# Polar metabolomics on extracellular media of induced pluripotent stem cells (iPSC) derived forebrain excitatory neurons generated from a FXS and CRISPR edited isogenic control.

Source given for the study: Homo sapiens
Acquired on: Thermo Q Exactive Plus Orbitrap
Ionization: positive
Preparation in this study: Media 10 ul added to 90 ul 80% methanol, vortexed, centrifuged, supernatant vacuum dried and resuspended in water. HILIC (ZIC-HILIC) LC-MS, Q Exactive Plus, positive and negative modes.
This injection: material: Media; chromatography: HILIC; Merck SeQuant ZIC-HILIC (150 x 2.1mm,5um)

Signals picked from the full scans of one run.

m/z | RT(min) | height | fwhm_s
196.039 | 8.80 | 4.8e4 | 26
94.048 | 8.80 | 4.2e4 | 7
144.138 | 8.80 | 4.1e4 | 48
178.086 | 8.80 | 3.7e4 | 13
110.034 | 8.80 | 3.5e4 | 14
153.077 | 8.83 | 4.3e5 | 13
111.069 | 8.83 | 3.1e5 | 17
233.062 | 8.83 | 2.8e5 | 13
110.060 | 8.83 | 2.7e5 | 42
76.040 | 8.83 | 2.5e5 | 14
582.273 | 8.83 | 9.3e4 | 46
158.077 | 8.83 | 9.2e4 | 13
194.033 | 8.83 | 9.1e4 | 16
461.138 | 8.83 | 7.2e4 | 22
288.994 | 8.83 | 6.9e4 | 12
214.067 | 8.83 | 6.8e4 | 17
313.176 | 8.83 | 6.2e4 | 85
404.062 | 8.83 | 5.6e4 | 12
267.050 | 8.83 | 5.3e4 | 12
155.154 | 8.83 | 4.4e4 | 103
411.128 | 8.83 | 4.2e4 | 13
320.135 | 8.83 | 3.6e4 | 17
257.041 | 8.83 | 3.3e4 | 13
148.060 | 8.85 | 2.7e5 | 13
271.021 | 8.85 | 2.2e5 | 20
135.067 | 8.85 | 1.4e5 | 14
358.113 | 8.85 | 1.4e5 | 13
600.136 | 8.85 | 9.6e4 | 22
180.077 | 8.85 | 9.3e4 | 41
184.027 | 8.85 | 6.8e4 | 10
175.119 | 8.85 | 6.7e4 | 17
600.283 | 8.85 | 5.9e4 | 42
503.075 | 8.85 | 5.4e4 | 6
214.071 | 8.85 | 5.4e4 | 22
169.046 | 8.85 | 5.2e4 | 23
170.117 | 8.85 | 4.8e4 | 74
115.051 | 8.85 | 4.3e4 | 22
254.175 | 8.85 | 4.0e4 | 25
156.056 | 8.88 | 1.5e5 | 25
277.038 | 8.88 | 1.4e5 | 19
